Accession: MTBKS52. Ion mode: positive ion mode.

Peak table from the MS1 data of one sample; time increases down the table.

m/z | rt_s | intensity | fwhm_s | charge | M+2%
158.009 | 287 | 1.7e1 | 7 | - | -
758.035 | 289 | 7.4e1 | 4 | - | -
207.069 | 289 | 5.7e1 | 3 | - | -
375.013 | 290 | 5.1e1 | 3 | - | -
1655.367 | 290 | 2.2e1 | 2 | - | -
855.156 | 291 | 5.7e1 | 3 | - | -
428.087 | 291 | 3.2e1 | 2 | - | -
854.147 | 291 | 2.5e1 | 5 | - | -
1573.465 | 291 | 3.7e1 | 2 | - | -
804.680 | 291 | 3.5e1 | 3 | - | -
678.106 | 291 | 3.1e1 | 3 | - | -
815.223 | 291 | 2.7e1 | 4 | - | -
195.068 | 291 | 2.1e1 | 4 | - | -
177.058 | 292 | 7.3e1 | 4 | - | -
1624.383 | 292 | 3.4e1 | 4 | - | -
1264.356 | 292 | 3.1e1 | 4 | - | -
1564.357 | 292 | 4.4e1 | 4 | - | -
1565.338 | 292 | 3.8e1 | 3 | - | -
763.203 | 292 | 2.3e1 | 5 | - | -
1597.383 | 292 | 2.0e1 | 4 | - | -
770.210 | 293 | 6.3e1 | 5 | - | -
495.155 | 293 | 5.9e1 | 4 | - | -
1511.425 | 293 | 5.7e1 | 3 | - | -
1594.353 | 293 | 4.7e1 | 4 | - | -
211.136 | 293 | 2.5e1 | 5 | - | -
783.174 | 293 | 2.3e1 | 6 | - | -
413.575 | 293 | 1.6e1 | 3 | - | -
793.207 | 293 | 6.7e1 | 2 | - | -
797.681 | 293 | 5.2e1 | 3 | 2 | -
785.199 | 294 | 3.6e1 | 3 | - | -
648.091 | 294 | 3.6e1 | 3 | - | -
827.159 | 294 | 3.3e1 | 5 | - | -
649.092 | 294 | 2.6e1 | 4 | - | -
626.178 | 294 | 1.6e1 | 4 | - | -
651.107 | 294 | 1.6e1 | 3 | - | -
386.130 | 294 | 5.6e1 | 4 | - | -
110.020 | 295 | 1.6e1 | 4 | - | -
301.077 | 296 | 7.7e1 | 3 | - | -
141.961 | 296 | 5.3e1 | 23 | - | -
729.361 | 296 | 1.7e1 | 4 | - | -
469.054 | 296 | 1.6e1 | 4 | - | -
175.151 | 296 | 5.8e1 | 3 | - | -
851.274 | 296 | 3.5e1 | 2 | - | -
102.094 | 296 | 2.2e1 | 24 | - | -
467.040 | 296 | 1.4e1 | 4 | - | -
596.171 | 297 | 4.2e1 | 4 | - | -
225.081 | 297 | 4.0e1 | 4 | - | -
607.178 | 297 | 2.4e1 | 4 | - | -
581.155 | 298 | 4.5e1 | 4 | - | -
112.019 | 298 | 2.0e1 | 20 | - | -
495.141 | 299 | 3.2e1 | 6 | - | -
700.204 | 299 | 5.9e1 | 4 | - | -
534.214 | 300 | 3.9e1 | 4 | - | -
690.211 | 300 | 1.9e1 | 4 | - | -
624.288 | 300 | 6.8e1 | 18 | - | -
701.198 | 300 | 3.0e1 | 3 | - | -
546.128 | 301 | 2.3e1 | 3 | - | -
820.070 | 301 | 1.9e1 | 3 | - | -
511.257 | 301 | 1.7e1 | 4 | - | -
569.818 | 301 | 6.3e1 | 2 | - | -
595.296 | 301 | 2.9e1 | 6 | - | -
819.417 | 301 | 2.4e1 | 3 | - | -
159.968 | 301 | 1.4e1 | 8 | - | -
209.157 | 302 | 7.4e1 | 4 | - | -
371.210 | 302 | 6.6e1 | 2 | - | -
207.107 | 302 | 3.8e1 | 3 | - | -
701.183 | 303 | 3.9e1 | 3 | - | -
493.142 | 303 | 3.7e1 | 4 | - | -
540.240 | 303 | 3.5e1 | 4 | - | -
589.195 | 304 | 3.9e1 | 3 | - | -
186.963 | 304 | 3.0e1 | 4 | - | -
580.157 | 306 | 3.0e1 | 2 | - | -
447.198 | 306 | 7.8e1 | 4 | - | -
442.236 | 306 | 7.7e1 | 2 | - | -
463.163 | 306 | 3.7e1 | 3 | - | -
145.051 | 307 | 2.7e1 | 4 | - | -
839.068 | 307 | 2.5e1 | 4 | - | -
110.018 | 307 | 1.6e1 | 5 | - | -
191.144 | 308 | 3.5e1 | 4 | - | -
393.210 | 310 | 6.6e1 | 4 | - | -
655.191 | 310 | 3.2e1 | 3 | - | -
588.331 | 311 | 6.9e1 | 2 | - | -
825.143 | 311 | 1.6e1 | 3 | - | -
336.192 | 311 | 5.3e1 | 4 | - | -
477.290 | 312 | 6.8e1 | 3 | - | -
155.000 | 312 | 1.7e1 | 6 | - | -
433.120 | 313 | 5.8e1 | 5 | - | -
297.230 | 313 | 4.4e1 | 4 | - | -
551.243 | 313 | 2.0e1 | 6 | - | -
786.254 | 313 | 1.8e1 | 4 | - | -
786.731 | 313 | 1.6e1 | 5 | - | -
209.156 | 314 | 4.6e1 | 2 | - | -
191.148 | 314 | 1.6e1 | 3 | - | -
263.976 | 315 | 3.5e1 | 4 | - | -
105.037 | 315 | 3.2e1 | 3 | - | -
123.046 | 315 | 2.5e1 | 2 | - | -
769.177 | 315 | 2.0e1 | 5 | - | -
128.956 | 315 | 4.5e1 | 7 | - | -
550.252 | 315 | 3.5e1 | 6 | - | -
537.247 | 315 | 1.4e1 | 3 | - | -
112.015 | 316 | 1.5e1 | 8 | - | -
186.960 | 316 | 3.0e1 | 4 | - | -
588.090 | 317 | 8.1e1 | 5 | - | -
1531.366 | 318 | 5.1e1 | 4 | - | -
1241.405 | 318 | 2.8e1 | 2 | - | -
1477.400 | 318 | 2.6e1 | 3 | - | -
1530.315 | 318 | 5.2e1 | 4 | 1 | -
757.213 | 318 | 4.8e1 | 3 | - | -
525.135 | 318 | 4.6e1 | 4 | - | -
469.058 | 318 | 2.6e1 | 4 | - | -
1040.183 | 319 | 4.2e1 | 5 | - | -
509.131 | 319 | 2.8e1 | 4 | - | -
590.094 | 319 | 2.6e1 | 5 | - | -
330.083 | 319 | 2.4e1 | 4 | - | -
1000.269 | 319 | 2.7e1 | 5 | - | -
845.223 | 320 | 5.4e1 | 4 | - | -
115.966 | 321 | 1.7e1 | 7 | - | -
149.134 | 322 | 4.2e1 | 4 | - | -
284.078 | 322 | 2.5e1 | 3 | - | -
465.244 | 322 | 2.2e1 | 5 | - | -
111.987 | 322 | 1.9e1 | 4 | - | -
837.274 | 323 | 1.8e1 | 3 | - | -
186.964 | 324 | 2.9e1 | 8 | - | -
835.274 | 324 | 5.3e1 | 4 | - | -
520.240 | 325 | 6.9e1 | 8 | - | -
128.954 | 325 | 4.9e1 | 12 | - | -
449.122 | 325 | 1.5e1 | 4 | - | -
775.242 | 327 | 1.9e1 | 5 | - | -
492.133 | 328 | 2.5e1 | 4 | - | -
102.094 | 328 | 2.1e1 | 6 | - | -
110.019 | 328 | 1.7e1 | 8 | - | -
130.970 | 329 | 5.0e1 | 45 | - | -
112.018 | 329 | 2.5e1 | 6 | - | -
175.150 | 329 | 4.5e1 | 3 | - | -
441.221 | 329 | 2.8e1 | 5 | - | -
845.226 | 330 | 2.3e1 | 4 | - | -
510.164 | 330 | 1.7e1 | 5 | - | -
625.210 | 330 | 1.6e1 | 4 | - | -
655.175 | 331 | 3.1e1 | 5 | - | -
829.234 | 331 | 2.4e1 | 3 | - | -
332.085 | 331 | 2.3e1 | 4 | - | -
771.227 | 331 | 6.7e1 | 5 | - | -
714.214 | 331 | 4.7e1 | 3 | - | -
773.249 | 331 | 1.9e1 | 4 | - | -
546.062 | 331 | 1.7e1 | 2 | - | -
339.087 | 331 | 1.7e1 | 3 | - | -
671.203 | 332 | 6.4e1 | 5 | 1 | -
491.131 | 332 | 5.1e1 | 3 | - | -
788.134 | 333 | 1.6e1 | 3 | - | -
715.199 | 333 | 6.0e1 | 3 | - | -
802.226 | 334 | 4.7e1 | 4 | - | -
141.963 | 335 | 5.8e1 | 20 | - | -
111.984 | 335 | 2.1e1 | 12 | - | -
112.961 | 336 | 1.7e1 | 4 | - | -
741.213 | 336 | 1.6e1 | 5 | - | -
102.090 | 337 | 1.5e1 | 8 | - | -
720.225 | 339 | 6.5e1 | 4 | 1 | -
115.968 | 339 | 1.5e1 | 5 | - | -
771.243 | 339 | 4.1e1 | 4 | - | -
519.263 | 339 | 3.3e1 | 3 | - | -
209.087 | 339 | 1.5e1 | 4 | - | -
804.248 | 341 | 1.6e1 | 5 | - | -
739.217 | 341 | 4.6e1 | 4 | - | -
569.186 | 342 | 1.9e1 | 4 | - | -
141.959 | 342 | 5.1e1 | 3 | - | -
169.979 | 342 | 1.5e1 | 5 | - | -
493.138 | 343 | 6.1e1 | 4 | - | -
102.093 | 343 | 1.5e1 | 4 | - | -
768.312 | 343 | 3.0e1 | 3 | - | -
711.204 | 343 | 2.4e1 | 4 | - | -
772.220 | 345 | 4.9e1 | 5 | - | -
115.968 | 346 | 1.7e1 | 4 | - | -
112.961 | 346 | 1.5e1 | 7 | - | -
102.092 | 346 | 1.8e1 | 6 | - | -
331.091 | 347 | 6.6e1 | 4 | - | -
666.237 | 348 | 2.2e1 | 3 | - | -
659.179 | 348 | 2.2e1 | 3 | - | -
595.312 | 348 | 2.1e1 | 3 | - | -
186.958 | 348 | 2.9e1 | 8 | - | -
141.963 | 349 | 6.7e1 | 13 | - | -
271.197 | 349 | 3.8e1 | 4 | - | -
1209.275 | 349 | 3.1e1 | 5 | - | -
1209.573 | 350 | 3.4e1 | 5 | - | -
1055.089 | 352 | 1.8e1 | 7 | - | -
306.028 | 353 | 3.3e1 | 3 | - | -
775.221 | 353 | 4.9e1 | 2 | - | -
1209.416 | 354 | 3.8e1 | 4 | - | -
121.032 | 354 | 3.0e1 | 4 | - | -
329.988 | 354 | 7.1e1 | 2 | - | -
139.039 | 354 | 6.5e1 | 4 | - | -
831.233 | 354 | 2.2e1 | 3 | - | -
112.016 | 355 | 2.7e1 | 12 | - | -
1136.791 | 356 | 3.4e1 | 5 | - | -
689.224 | 357 | 4.7e1 | 5 | - | -
358.142 | 357 | 3.0e1 | 4 | - | -
1310.032 | 358 | 2.8e1 | 4 | - | -
983.129 | 358 | 1.5e1 | 5 | - | -
801.239 | 359 | 1.7e1 | 5 | - | -
130.969 | 360 | 6.1e1 | 31 | - | -
158.009 | 360 | 1.9e1 | 4 | - | -
